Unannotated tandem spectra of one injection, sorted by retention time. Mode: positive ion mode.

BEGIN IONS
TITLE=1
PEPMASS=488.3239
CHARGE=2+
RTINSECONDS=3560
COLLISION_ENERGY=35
147.0362 191
309.2708 55
380.8047 57
385.1794 188
402.2315 262
429.1538 183
446.2740 828
473.1760 342
517.1029 220
530.2396 114
534.2414 999
574.3101 145
578.3244 584
622.2842 127
END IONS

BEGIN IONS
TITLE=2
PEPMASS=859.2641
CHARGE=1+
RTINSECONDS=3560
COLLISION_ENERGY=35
271.0351 641
349.1405 26
433.0652 61
500.9526 24
519.1332 999
521.2326 25
593.0358 22
611.4214 56
841.2171 77
END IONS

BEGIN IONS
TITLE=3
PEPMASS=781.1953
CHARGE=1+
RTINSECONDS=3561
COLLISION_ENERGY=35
271.0526 999
272.1357 564
402.4185 37
433.1105 81
434.1016 52
476.1086 87
512.3011 29
519.0776 772
520.1938 994
534.2410 111
695.8781 58
728.1706 29
763.4983 47
764.2676 97
END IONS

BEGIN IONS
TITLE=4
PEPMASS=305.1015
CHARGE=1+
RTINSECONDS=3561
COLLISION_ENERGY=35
203.0266 999
END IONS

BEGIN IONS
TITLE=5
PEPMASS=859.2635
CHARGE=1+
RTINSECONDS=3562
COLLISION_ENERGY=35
271.0602 627
272.1674 23
313.1432 33
433.1226 54
519.0613 999
521.1292 41
611.2051 81
841.0900 43
END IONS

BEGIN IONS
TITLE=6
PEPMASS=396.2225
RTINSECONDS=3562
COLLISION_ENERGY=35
126.9755 197
147.0067 268
148.0166 240
230.9786 636
249.0630 193
265.2103 117
266.3291 60
292.1971 59
331.3048 47
343.0721 487
359.2973 35
359.9532 58
360.8801 999
378.3109 155
END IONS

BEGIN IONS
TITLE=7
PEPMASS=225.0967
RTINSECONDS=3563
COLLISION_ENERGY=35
100.0038 76
126.1316 117
127.0998 108
146.9777 84
163.0905 55
164.9554 220
179.1510 207
180.9340 58
182.9398 113
183.9509 232
189.1481 135
197.1124 212
206.9317 999
209.0575 231
END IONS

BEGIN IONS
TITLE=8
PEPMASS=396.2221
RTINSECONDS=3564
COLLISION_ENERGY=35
126.9528 184
147.0093 242
148.0326 228
231.0310 633
248.2036 47
248.9512 192
265.1436 87
266.0840 32
342.9410 762
360.2360 271
360.9082 999
373.1266 42
377.2817 35
378.2436 176
END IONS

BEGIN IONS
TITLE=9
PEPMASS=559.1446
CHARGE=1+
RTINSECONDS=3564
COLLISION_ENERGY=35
311.1928 273
326.2198 165
333.1608 162
357.1146 164
388.2811 176
394.7962 277
433.2322 153
471.3830 281
478.2742 329
500.2047 201
513.2202 231
522.9348 328
540.6872 628
541.3837 999
END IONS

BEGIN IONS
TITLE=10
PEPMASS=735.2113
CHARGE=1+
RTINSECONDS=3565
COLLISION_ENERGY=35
271.0348 999
272.0266 733
273.0932 443
331.2000 30
487.2256 48
489.1291 47
518.5029 23
519.1570 174
520.0639 218
520.9937 348
719.3174 63
END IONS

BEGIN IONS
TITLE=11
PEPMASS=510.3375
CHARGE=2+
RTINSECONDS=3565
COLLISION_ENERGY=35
402.2680 274
429.2938 121
446.1699 460
473.4385 144
490.2752 833
491.6703 111
517.1329 183
534.2839 999
535.3885 107
561.1803 214
578.2646 885
579.4213 150
622.3407 333
666.3280 124
END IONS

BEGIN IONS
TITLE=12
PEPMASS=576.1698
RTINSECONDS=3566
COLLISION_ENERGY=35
164.9518 27
375.2969 29
395.1624 999
413.3094 105
414.1723 32
494.0491 71
504.1021 49
532.9144 32
539.8432 40
540.7993 33
551.1503 41
557.5448 112
558.1949 109
566.8188 54
END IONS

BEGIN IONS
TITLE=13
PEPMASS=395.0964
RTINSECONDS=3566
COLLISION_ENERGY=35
119.0483 38
126.9352 29
146.9599 999
165.0911 35
231.0548 92
265.2199 29
273.2603 20
291.1636 125
377.2817 165
END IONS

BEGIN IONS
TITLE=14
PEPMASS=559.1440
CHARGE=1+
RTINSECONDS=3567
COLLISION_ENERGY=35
281.2212 106
299.1174 121
311.2819 280
338.9635 131
427.3227 115
435.1248 142
458.3848 206
478.2824 414
523.2285 260
527.4189 190
530.3330 160
531.7466 128
541.1989 999
549.7932 150
END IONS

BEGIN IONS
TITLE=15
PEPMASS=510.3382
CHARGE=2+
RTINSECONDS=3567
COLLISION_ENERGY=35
402.2715 158
429.4133 161
446.3293 407
473.3116 157
490.2383 839
492.3132 105
517.1146 157
534.2808 999
561.1414 225
578.2607 815
579.3288 133
618.2425 98
622.3737 358
666.3126 141
END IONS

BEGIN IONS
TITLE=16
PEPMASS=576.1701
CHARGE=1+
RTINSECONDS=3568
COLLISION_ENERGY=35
255.2258 25
358.9998 36
384.7366 34
394.9827 999
493.9792 28
494.9703 54
501.6723 47
508.4792 29
531.1945 33
539.1163 30
556.6446 40
557.5723 115
558.3129 120
567.3128 31
END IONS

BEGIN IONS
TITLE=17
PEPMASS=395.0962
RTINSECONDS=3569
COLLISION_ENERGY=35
118.9991 44
127.0085 26
146.9523 999
165.1009 43
213.0471 22
231.1123 120
291.1768 170
377.2860 181
END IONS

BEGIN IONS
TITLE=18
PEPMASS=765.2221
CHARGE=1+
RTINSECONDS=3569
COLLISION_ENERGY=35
258.1113 52
286.0746 85
301.1775 999
343.0809 36
463.0249 61
505.1885 35
517.1099 49
531.2573 24
549.1910 535
603.1579 32
679.1241 117
721.0179 37
747.1779 52
END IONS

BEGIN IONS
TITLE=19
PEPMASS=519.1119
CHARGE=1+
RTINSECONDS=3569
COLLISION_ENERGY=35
271.1244 999
433.1038 235
475.0408 47
501.2607 32
END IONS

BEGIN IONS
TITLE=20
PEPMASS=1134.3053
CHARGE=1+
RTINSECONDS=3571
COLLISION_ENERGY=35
448.8077 475
623.2096 259
640.3632 669
705.0077 489
971.5312 486
986.3265 391
1038.5984 521
1058.4924 347
1074.8553 259
1097.1626 999
1102.2382 185
END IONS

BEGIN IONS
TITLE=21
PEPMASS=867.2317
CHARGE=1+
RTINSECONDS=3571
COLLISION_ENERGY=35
301.2426 126
348.7576 96
395.3393 126
487.3665 118
519.1013 211
661.5237 137
705.4542 999
729.0083 106
733.5086 103
763.2132 114
769.6492 102
776.6819 295
781.1028 381
849.2806 296
END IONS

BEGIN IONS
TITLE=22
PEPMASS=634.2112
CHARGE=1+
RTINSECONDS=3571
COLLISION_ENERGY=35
230.9112 269
259.1788 383
297.0775 243
345.1435 235
362.9508 181
375.0095 273
418.9633 354
452.9752 194
494.1211 137
512.6833 158
588.0696 148
590.1276 350
616.1716 999
616.8623 130
END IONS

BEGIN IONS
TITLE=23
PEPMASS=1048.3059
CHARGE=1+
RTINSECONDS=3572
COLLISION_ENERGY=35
295.0851 476
337.1298 458
415.0949 459
491.2155 342
518.8853 708
520.1089 999
567.0571 412
719.2996 380
872.5151 229
918.3450 298
988.2050 755
1001.5288 475
1029.3176 575
1030.0680 251
END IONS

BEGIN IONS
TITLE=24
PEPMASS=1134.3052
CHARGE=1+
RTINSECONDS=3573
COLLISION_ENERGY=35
497.1284 186
543.4659 270
642.5600 269
655.6030 813
754.9992 249
789.1595 999
813.6248 325
841.5717 207
972.4349 647
END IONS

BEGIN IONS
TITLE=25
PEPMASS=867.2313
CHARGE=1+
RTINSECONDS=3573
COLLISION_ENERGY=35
349.1690 143
529.0700 146
550.9615 229
579.7531 152
607.5157 120
687.4734 335
702.9578 125
704.7463 117
705.5213 999
747.9973 271
763.6434 189
773.5656 134
823.4184 115
849.3774 681
END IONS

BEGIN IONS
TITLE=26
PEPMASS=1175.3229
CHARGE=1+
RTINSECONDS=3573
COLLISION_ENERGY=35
925.0604 999
1011.0266 591
1089.4042 526
1131.1838 492
1140.8313 758
END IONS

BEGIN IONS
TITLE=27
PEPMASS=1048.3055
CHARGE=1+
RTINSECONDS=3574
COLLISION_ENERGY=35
338.3934 255
485.2988 503
492.9333 279
519.1301 999
520.1631 546
533.1090 282
605.6956 548
655.7709 746
667.2246 351
739.3509 249
914.3007 318
962.2673 396
988.1726 416
1029.3955 239
END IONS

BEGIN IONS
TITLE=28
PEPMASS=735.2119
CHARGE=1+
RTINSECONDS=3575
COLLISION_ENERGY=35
271.0590 999
487.1472 70
519.1111 338
END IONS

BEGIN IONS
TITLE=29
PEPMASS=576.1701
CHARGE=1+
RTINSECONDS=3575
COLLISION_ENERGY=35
271.1133 125
322.8836 114
354.8727 155
377.2519 124
394.6945 331
395.7414 540
427.8930 164
487.3986 174
517.8728 170
530.7536 149
531.9811 185
546.3574 130
558.6754 644
559.5429 999
END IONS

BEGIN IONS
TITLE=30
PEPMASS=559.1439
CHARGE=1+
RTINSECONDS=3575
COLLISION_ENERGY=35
191.1675 178
390.4761 264
420.3998 198
427.4311 157
469.7287 237
478.3678 175
485.2762 243
487.3417 151
494.2885 302
511.2752 168
514.4426 163
527.2973 177
541.5898 999
543.3127 236
END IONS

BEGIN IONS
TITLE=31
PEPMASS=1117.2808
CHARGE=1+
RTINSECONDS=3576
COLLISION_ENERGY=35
617.2371 530
636.8191 878
665.7495 241
1060.9252 999
1085.4114 241
1087.2124 160
1098.6179 820
END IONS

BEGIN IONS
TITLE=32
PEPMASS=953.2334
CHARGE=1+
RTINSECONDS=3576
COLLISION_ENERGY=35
394.9639 300
403.4447 201
501.4500 252
625.4013 179
652.9583 179
734.8708 335
773.3087 248
777.6824 331
788.9453 290
814.5579 213
818.7977 160
846.7042 299
917.2672 198
934.9368 999
END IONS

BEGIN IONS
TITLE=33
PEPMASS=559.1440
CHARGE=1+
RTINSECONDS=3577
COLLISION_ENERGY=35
267.1277 181
356.9424 163
381.2855 224
395.0784 257
478.4169 367
479.2793 322
484.0418 154
487.2401 507
494.5594 193
515.2278 442
516.4147 275
541.2313 907
542.2089 999
543.2038 315
END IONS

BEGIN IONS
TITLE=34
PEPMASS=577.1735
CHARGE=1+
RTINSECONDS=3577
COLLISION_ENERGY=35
190.9141 135
395.2191 382
396.2410 470
439.3380 85
489.6566 321
495.7689 305
510.4376 241
512.2854 135
517.1629 147
528.0219 107
534.3555 196
539.9335 126
559.1359 999
559.9893 320
END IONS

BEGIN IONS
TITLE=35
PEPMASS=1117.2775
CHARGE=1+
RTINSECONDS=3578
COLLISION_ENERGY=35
587.3618 503
617.4165 999
982.3611 673
987.5050 736
1013.3276 537
1035.4734 795
END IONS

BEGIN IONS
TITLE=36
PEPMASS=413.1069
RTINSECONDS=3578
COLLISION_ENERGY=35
146.9264 173
279.1798 269
283.2904 243
301.2580 238
325.2939 201
331.8222 409
353.2517 183
365.1259 135
367.0180 124
371.4218 540
379.7297 131
395.2555 999
398.0601 130
403.8413 191
END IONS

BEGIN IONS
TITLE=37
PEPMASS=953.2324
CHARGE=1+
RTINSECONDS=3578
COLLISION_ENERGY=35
395.3716 820
497.1186 603
523.0445 295
563.4809 432
571.3838 429
597.2782 308
598.4596 330
641.0444 866
737.7995 999
747.6292 312
777.2386 330
789.0302 394
833.3992 296
934.8812 640
END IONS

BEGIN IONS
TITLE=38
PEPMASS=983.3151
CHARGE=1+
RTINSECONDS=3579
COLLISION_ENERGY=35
313.0339 106
349.2427 144
367.0226 54
384.9331 54
519.1385 999
533.3910 52
553.6151 58
561.2029 141
571.3098 130
735.2427 360
801.3466 114
819.1637 107
853.6561 68
965.2787 253
END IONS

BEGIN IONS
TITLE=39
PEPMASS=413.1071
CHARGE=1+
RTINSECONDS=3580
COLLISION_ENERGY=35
229.2871 130
281.0475 82
301.1530 183
309.2857 126
320.2652 72
339.8575 129
353.2811 157
367.3227 116
371.8925 99
381.0786 86
385.2011 87
394.4434 999
395.2888 808
403.7711 196
END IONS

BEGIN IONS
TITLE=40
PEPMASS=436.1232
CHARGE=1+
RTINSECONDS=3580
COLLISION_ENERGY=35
126.0554 100
146.9466 88
149.9698 23
168.0776 105
169.0149 40
186.0216 95
228.0494 147
253.9682 49
272.0489 999
290.0457 179
291.0605 20
350.0557 39
359.1394 54
418.1331 50
END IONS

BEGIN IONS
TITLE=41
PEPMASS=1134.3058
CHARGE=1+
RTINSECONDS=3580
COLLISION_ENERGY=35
397.1057 320
407.2537 203
634.4598 300
643.2108 999
835.4579 203
886.0260 221
887.7416 306
901.5664 272
955.5656 204
959.3024 644
1022.0527 590
END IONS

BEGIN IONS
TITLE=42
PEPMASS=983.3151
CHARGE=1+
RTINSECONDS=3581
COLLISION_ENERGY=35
350.0952 276
367.3578 170
384.9420 196
386.2320 216
519.2355 692
520.0677 999
543.2362 214
570.9919 191
626.1042 148
680.2446 291
735.4861 708
736.2561 501
801.7578 161
966.4763 199
END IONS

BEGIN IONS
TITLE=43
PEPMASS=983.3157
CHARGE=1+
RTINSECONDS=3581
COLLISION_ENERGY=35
312.8444 43
367.2240 54
385.0869 41
403.3168 91
519.1012 999
571.1381 62
615.2850 49
645.6702 49
699.7882 33
717.5054 34
735.0725 433
775.1418 62
819.1876 115
965.1698 126
END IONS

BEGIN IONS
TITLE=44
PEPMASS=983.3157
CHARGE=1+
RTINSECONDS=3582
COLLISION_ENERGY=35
313.9553 192
519.3772 614
520.2402 308
571.3529 190
617.1675 246
673.2599 163
717.8151 178
734.9810 431
735.9847 999
813.4287 185
820.3085 440
852.1821 270
947.7704 306
966.1855 372
END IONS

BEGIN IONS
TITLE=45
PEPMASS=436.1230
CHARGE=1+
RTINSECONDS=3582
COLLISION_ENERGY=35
126.0055 124
146.9967 108
150.0543 23
168.0076 62
169.1093 33
186.1078 87
228.0632 143
254.0413 37
272.0780 999
290.0699 156
291.1275 28
350.1518 45
359.1296 50
418.0721 26
END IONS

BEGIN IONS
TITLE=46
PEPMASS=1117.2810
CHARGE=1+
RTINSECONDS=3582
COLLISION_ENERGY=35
450.1279 732
468.4598 237
501.4742 414
616.9758 290
672.2794 371
784.2477 584
790.4056 637
793.7804 317
954.0377 370
955.3296 347
978.4531 914
1036.2114 290
1100.1381 999
END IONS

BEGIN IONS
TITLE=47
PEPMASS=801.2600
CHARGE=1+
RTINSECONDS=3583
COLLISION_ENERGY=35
271.2006 80
286.1294 69
301.1063 999
403.0735 74
406.5004 21
421.2651 80
463.1501 37
651.2238 55
669.0640 51
714.8798 64
783.0484 281
END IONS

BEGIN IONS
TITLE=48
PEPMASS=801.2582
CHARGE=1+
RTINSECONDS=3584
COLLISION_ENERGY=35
271.0914 180
286.1461 163
287.1968 59
301.0805 999
403.0904 171
421.2798 139
519.0439 86
553.4782 80
619.1705 89
633.2021 66
651.0848 404
669.1871 63
715.1180 97
783.2033 600
END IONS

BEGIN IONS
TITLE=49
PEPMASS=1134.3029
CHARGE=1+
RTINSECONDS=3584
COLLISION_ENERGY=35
585.3647 592
642.8473 288
706.8515 525
752.6017 314
789.1033 628
825.4313 394
918.1459 544
971.4558 464
973.5800 504
1015.7965 392
1021.6401 999
1059.5928 316
1103.5366 859
1117.2654 959
END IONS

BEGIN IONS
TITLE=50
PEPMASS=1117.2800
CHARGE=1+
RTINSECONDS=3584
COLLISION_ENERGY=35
618.3698 999
650.2896 151
738.4144 140
752.6548 151
1026.3071 353
1100.7482 281
END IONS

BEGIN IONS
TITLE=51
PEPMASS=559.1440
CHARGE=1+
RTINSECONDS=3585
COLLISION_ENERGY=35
221.1213 242
223.0377 174
335.0574 156
396.8204 342
427.3651 236
494.0814 236
503.2717 182
507.2274 155
516.4906 231
517.5027 203
526.1996 211
539.2921 223
542.5316 704
543.2407 999
END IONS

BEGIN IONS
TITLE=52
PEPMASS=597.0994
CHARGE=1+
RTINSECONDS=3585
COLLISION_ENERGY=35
268.7295 46
287.2713 36
346.7972 51
389.0114 98
405.1310 74
432.9285 780
511.1932 85
524.5228 43
525.3655 55
553.0941 999
553.9301 37
574.7695 41
579.1804 98
579.7899 39
END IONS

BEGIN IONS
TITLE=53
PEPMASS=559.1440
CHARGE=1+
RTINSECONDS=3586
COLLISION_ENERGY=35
298.9868 273
317.3757 258
383.3808 248
397.2702 271
399.2135 285
454.8702 288
471.1651 283
479.7754 392
512.6002 371
515.2327 279
530.6341 251
541.9823 268
543.4353 999
552.9285 312
END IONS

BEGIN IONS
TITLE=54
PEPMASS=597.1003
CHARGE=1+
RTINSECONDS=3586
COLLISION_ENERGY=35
263.0855 40
268.9381 83
272.8452 36
346.9664 53
388.9816 188
391.0777 47
433.0621 799
451.1512 59
511.2639 151
537.1977 81
538.9489 47
553.1137 999
578.3240 138
579.2729 215
END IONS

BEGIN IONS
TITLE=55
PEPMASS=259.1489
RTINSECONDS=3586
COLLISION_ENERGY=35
80.9748 152
95.0047 123
120.9111 236
122.9697 240
137.1036 999
138.9964 30
154.1497 34
155.1895 97
169.0672 170
199.1645 29
213.1873 92
217.0045 32
231.0350 36
241.0193 326
END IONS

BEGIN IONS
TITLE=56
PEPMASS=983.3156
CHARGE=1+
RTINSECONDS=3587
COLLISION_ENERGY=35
351.1804 123
368.1239 135
404.1177 179
519.9917 999
521.1860 807
701.4586 144
736.7322 342
737.3622 323
784.3088 153
802.8708 245
821.1508 347
855.0095 112
899.2939 186
967.3340 492
END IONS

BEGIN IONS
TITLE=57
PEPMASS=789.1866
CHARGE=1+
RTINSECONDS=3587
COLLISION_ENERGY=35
230.9170 368
254.8332 134
288.0777 295
291.1871 121
359.2515 119
395.2366 999
427.1166 151
503.3226 270
540.8267 146
735.1052 121
743.4971 121
745.6393 210
753.2422 358
771.4256 340
END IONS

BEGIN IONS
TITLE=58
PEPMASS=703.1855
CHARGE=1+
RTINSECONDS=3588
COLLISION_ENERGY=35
370.3541 91
427.3968 100
455.0724 104
473.1102 114
490.5181 109
491.1869 999
541.3132 145
614.2254 101
616.5656 123
627.7254 125
666.6495 173
675.4727 130
684.2570 331
685.2674 371
END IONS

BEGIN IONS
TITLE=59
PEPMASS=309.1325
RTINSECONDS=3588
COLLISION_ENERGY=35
119.1110 28
146.9521 80
199.0897 59
203.0490 358
211.2282 27
213.0280 999
217.0020 88
227.1069 47
229.0766 56
245.1692 95
255.2224 27
263.1261 68
273.0793 42
291.1872 141
END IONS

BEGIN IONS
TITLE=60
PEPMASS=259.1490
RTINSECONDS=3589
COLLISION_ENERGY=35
80.9526 176
94.9774 101
107.0481 34
120.8848 246
122.9164 283
135.0337 44
137.0961 999
169.1168 161
199.2092 31
213.1539 128
215.2560 27
227.0668 30
231.2868 59
240.9783 455
END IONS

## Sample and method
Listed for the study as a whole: Petroselinum crispum, blank sample
Instrument: LTQ-FT (Thermo Fisher Scientific)
Sample: cultivar: Paramount; tissue: shoot; treatment: greenhouse grown, 15N labeled
Data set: LC-MS analysis of parsley
